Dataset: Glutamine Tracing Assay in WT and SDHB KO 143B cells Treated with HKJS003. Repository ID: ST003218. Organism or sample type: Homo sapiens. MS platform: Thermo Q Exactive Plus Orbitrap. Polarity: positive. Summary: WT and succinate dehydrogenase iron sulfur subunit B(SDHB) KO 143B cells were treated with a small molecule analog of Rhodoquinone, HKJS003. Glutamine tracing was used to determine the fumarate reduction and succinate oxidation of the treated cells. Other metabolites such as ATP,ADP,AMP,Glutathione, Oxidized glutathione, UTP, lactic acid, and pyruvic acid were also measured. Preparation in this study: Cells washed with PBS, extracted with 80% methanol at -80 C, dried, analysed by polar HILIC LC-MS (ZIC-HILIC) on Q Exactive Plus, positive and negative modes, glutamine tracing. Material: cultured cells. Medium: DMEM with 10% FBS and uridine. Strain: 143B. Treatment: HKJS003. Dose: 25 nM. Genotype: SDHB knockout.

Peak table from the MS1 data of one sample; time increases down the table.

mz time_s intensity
87.094 587 9.8e4
314.120 587 8.5e4
156.133 587 5.8e4
293.099 587 4.7e4
393.206 587 4.5e4
178.036 587 4.3e4
232.170 587 3.7e4
150.067 587 3.5e4
87.056 587 3.5e4
83.061 588 5.3e5
310.113 588 2.2e5
297.120 588 1.8e5
282.101 588 4.5e4
313.321 588 2.6e4
96.081 590 4.2e5
311.110 590 1.4e5
210.099 590 9.8e4
219.005 590 8.2e4
237.016 590 5.5e4
118.091 590 5.5e4
292.103 590 5.4e4
142.142 590 4.1e4
464.084 590 4.0e4
154.098 590 3.9e4
312.120 590 3.6e4
88.079 590 3.5e4
205.082 591 2.1e5
190.108 591 8.1e4
336.105 591 6.1e4
313.029 591 6.1e4
276.155 593 2.9e5
273.037 593 1.6e5
258.663 593 6.7e4
211.096 593 6.5e4
459.067 593 4.4e4
167.090 593 3.6e4
281.173 593 3.3e4
184.065 594 7.9e4
482.405 594 5.2e4
185.129 594 3.5e4
168.158 594 3.2e4
536.374 594 3.0e4
218.984 594 2.6e4
344.228 594 2.5e4
529.987 595 2.0e5
553.061 595 1.7e5
260.197 595 9.2e4
261.156 595 5.9e4
734.062 595 4.5e4
97.040 595 3.9e4
112.051 595 3.5e4
280.163 595 3.4e4
74.118 595 2.6e4
119.090 597 4.1e5
529.972 597 3.1e5
511.991 597 2.9e5
570.999 597 2.5e5
104.104 597 1.2e5
627.949 597 9.2e4
105.104 597 7.4e4
567.970 597 7.3e4
573.991 597 6.3e4
89.037 597 5.2e4
358.234 597 3.5e4
166.098 597 2.4e4
88.040 598 2.3e5
187.013 598 1.4e5
207.998 598 9.2e4
532.963 598 7.8e4
665.039 598 5.6e4
139.053 598 5.1e4
97.992 598 4.6e4
725.926 598 4.5e4
532.978 598 4.2e4
574.989 598 4.2e4
292.982 598 3.8e4
589.045 600 3.4e5
612.121 600 3.0e5
567.063 600 2.0e5
97.029 600 1.9e5
346.126 600 7.4e4
809.011 600 4.8e4
409.016 600 3.8e4
502.987 600 3.7e4
269.248 600 3.4e4
176.038 601 2.5e5
205.155 601 2.0e5
450.067 601 1.5e5
366.096 601 5.4e4
143.118 601 4.4e4
605.018 601 4.3e4
208.133 601 4.0e4
114.055 601 4.0e4
213.094 601 3.9e4
200.165 601 3.2e4
134.045 603 7.6e4
196.077 603 5.7e4
436.342 603 4.3e4
570.458 603 3.8e4
307.033 603 3.7e4
191.066 604 4.2e5
426.991 604 1.5e5
274.015 604 1.3e5
337.172 604 9.9e4
611.026 604 9.3e4
192.063 604 7.5e4
319.114 604 6.8e4
348.070 604 5.2e4
364.172 604 4.8e4
223.169 604 3.9e4
185.081 604 2.9e4
206.190 604 2.7e4
295.143 606 2.6e5
291.130 606 2.2e5
293.137 606 8.4e4
364.065 606 7.6e4
195.080 606 7.4e4
294.140 606 7.1e4
290.146 606 5.4e4
313.321 606 3.9e4
173.056 606 3.3e4
259.190 607 3.0e4
343.040 608 3.4e4
303.048 610 1.5e5
309.166 610 8.5e4
91.054 610 6.2e4
168.138 610 4.8e4
184.082 610 4.2e4
124.044 610 3.9e4
126.103 610 3.9e4
440.963 611 6.0e4
360.996 611 5.3e4
139.098 611 4.4e4
163.098 611 3.9e4
333.300 611 3.8e4
708.511 611 3.6e4
176.962 611 3.5e4
168.978 611 3.2e4
139.076 611 2.7e4
169.097 611 2.5e4
243.027 613 5.4e5
261.037 613 4.7e5
278.064 613 2.6e5
521.067 613 1.1e5
744.083 613 9.7e4
99.045 613 5.4e4
255.195 613 4.5e4
373.051 613 4.3e4
108.081 613 4.3e4
202.144 613 3.1e4
377.229 613 2.6e4
155.129 614 4.5e5
98.985 614 4.0e5
427.095 614 3.3e5
140.011 614 2.6e5
333.058 614 1.3e5
109.029 614 1.2e5
355.173 614 9.6e4
298.993 614 8.7e4
428.093 614 8.0e4
565.031 614 5.4e4
430.105 614 4.9e4
257.153 614 4.4e4
183.169 614 3.8e4
339.014 614 3.2e4
232.170 614 3.0e4
74.077 614 2.9e4
148.061 616 4.9e5
144.048 616 3.9e5
207.005 616 3.6e5
432.112 616 3.1e5
327.080 616 1.9e5
433.109 616 1.7e5
305.001 616 1.6e5
543.049 616 1.0e5
311.112 616 8.1e4
356.169 616 7.4e4
449.077 616 6.6e4
284.053 616 6.1e4
706.082 616 5.6e4
617.948 616 5.5e4
454.094 616 5.4e4
343.054 616 4.8e4
185.184 616 4.4e4
116.053 616 4.3e4
138.103 616 3.9e4
377.167 616 3.9e4
466.085 616 3.7e4
320.975 616 3.6e4
220.170 616 3.6e4
287.087 616 3.4e4
117.068 616 3.2e4
178.159 616 3.0e4
224.122 616 2.4e4
175.144 617 2.9e5
283.117 617 2.0e5
310.115 617 1.2e5
402.978 617 8.4e4
483.015 617 4.4e4
280.163 617 3.7e4
